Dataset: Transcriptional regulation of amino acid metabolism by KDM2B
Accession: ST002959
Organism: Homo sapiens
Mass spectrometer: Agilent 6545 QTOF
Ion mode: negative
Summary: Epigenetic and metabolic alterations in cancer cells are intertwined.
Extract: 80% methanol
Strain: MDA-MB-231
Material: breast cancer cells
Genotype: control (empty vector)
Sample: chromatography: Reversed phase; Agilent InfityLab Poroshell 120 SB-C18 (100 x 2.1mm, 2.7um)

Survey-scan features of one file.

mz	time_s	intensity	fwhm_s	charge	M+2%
604.9051	1189	4.4e4	124	-	-
164.0238	1189	3.8e4	52	-	-
165.0203	1191	1.5e5	106	-	-
521.9840	1195	9.5e4	155	-	-
289.0581	1197	9.7e4	104	-	-
196.0345	1197	3.7e4	102	-	-
506.9912	1204	5.7e4	147	-	-
193.0155	1206	7.2e4	324	-	-
135.0093	1215	4.3e4	58	-	-
178.0234	1221	3.7e4	45	-	-
135.0093	1227	4.6e4	4	-	-
173.0253	1232	3.9e4	63	-	-
147.0096	1235	1.4e5	5	-	-
174.0080	1250	7.6e4	81	-	-
188.9066	1253	3.6e4	178	-	-
146.9373	1277	1.4e5	40	-	-
173.0254	1278	3.7e4	14	-	-
116.9270	1280	1.0e5	96	-	-
163.0047	1283	4.8e4	5	-	-
163.0409	1291	5.0e4	7	-	-
207.9306	1296	1.1e5	178	-	-
163.0047	1296	5.1e4	3	-	-
162.9852	1302	5.6e4	7	-	-
146.9373	1306	1.3e5	10	-	-
174.0445	1310	8.3e4	101	-	-
147.0096	1312	1.2e5	8	-	-
164.9263	1326	7.6e4	4	-	-
146.9373	1327	1.2e5	4	-	-
147.0096	1330	1.2e5	2	-	-
117.0179	1332	1.0e5	40	-	-
147.0096	1339	1.2e5	25	-	-
162.9853	1339	6.6e4	62	-	-
165.0203	1339	7.8e4	4	-	-
165.0203	1350	7.1e4	12	-	-
174.0080	1363	6.5e4	4	-	-
147.0096	1366	1.2e5	4	-	-
165.0203	1366	6.8e4	8	-	-
116.9270	1368	9.6e4	11	-	-
116.9270	1372	9.4e4	5	-	-
163.0048	1376	4.4e4	4	-	-
117.0179	1377	1.0e5	12	-	-
207.9306	1381	1.3e5	5	-	-
207.9306	1388	1.3e5	11	-	-
164.9263	1392	7.1e4	38	-	-
207.8360	1405	1.3e5	9	-	-
165.0202	1411	6.7e4	5	-	-
165.0203	1418	6.9e4	3	-	-
165.0201	1429	6.6e4	8	-	-
117.0179	1437	1.0e5	5	-	-
116.9270	1440	1.0e5	8	-	-
116.9270	1464	1.0e5	39	-	-
237.0035	1466	3.7e4	293	-	-
207.8360	1468	1.3e5	4	-	-
164.9263	1482	7.7e4	64	-	-
207.8360	1498	1.6e5	17	-	-
136.9084	1498	5.0e4	38	-	-
192.9279	1500	5.2e4	8	-	-
116.9270	1500	9.6e4	20	-	-
193.0155	1506	5.2e4	58	-	-
164.9263	1511	7.2e4	15	-	-
116.9270	1514	9.8e4	6	-	-
117.0179	1520	9.7e4	2	-	-
164.9263	1523	7.3e4	26	-	-
116.9270	1533	1.1e5	12	-	-
116.9270	1537	1.0e5	3	-	-
117.0179	1554	1.0e5	17	-	-
165.0200	1560	6.8e4	8	-	-
207.8360	1562	1.7e5	17	-	-
117.0179	1564	9.9e4	15	-	-
180.8987	1564	9.7e4	38	-	-
164.9263	1564	7.3e4	11	-	-
146.9372	1566	2.8e5	39	-	-
192.9278	1566	5.9e4	17	-	-
123.9449	1567	4.9e4	43	-	-
116.9270	1574	1.0e5	10	-	-
117.0179	1576	1.0e5	7	-	-
193.0155	1578	4.9e4	175	-	-
117.0179	1621	1.1e5	40	-	-
174.0444	1621	7.9e4	369	-	-
117.0179	1638	1.0e5	3	-	-
116.9270	1641	9.8e4	22	-	-
117.0179	1648	1.0e5	8	-	-
117.0179	1663	1.0e5	6	-	-
147.0096	1664	1.2e5	5	-	-
147.0096	1673	1.2e5	9	-	-
117.0179	1684	9.8e4	4	-	-
116.9270	1697	1.0e5	75	-	-
117.0179	1699	9.4e4	3	-	-
164.9263	1705	7.7e4	183	-	-
207.9306	1724	1.0e5	6	-	-
174.0080	1736	6.8e4	3	-	-
165.0199	1743	6.8e4	5	-	-
207.8360	1745	1.3e5	13	-	-
117.0179	1751	9.7e4	2	-	-
207.8360	1752	1.4e5	2	-	-
192.9277	1756	5.2e4	21	-	-
116.9270	1759	1.1e5	10	-	-
165.0200	1762	6.8e4	13	-	-
193.0155	1762	4.6e4	6	-	-
164.9263	1767	6.9e4	22	-	-
207.8360	1769	1.2e5	5	-	-
193.0154	1769	4.8e4	5	-	-
193.0155	1775	4.5e4	3	-	-
165.0201	1786	6.7e4	10	-	-
164.9263	1791	7.0e4	3	-	-
165.0200	1795	6.4e4	3	-	-
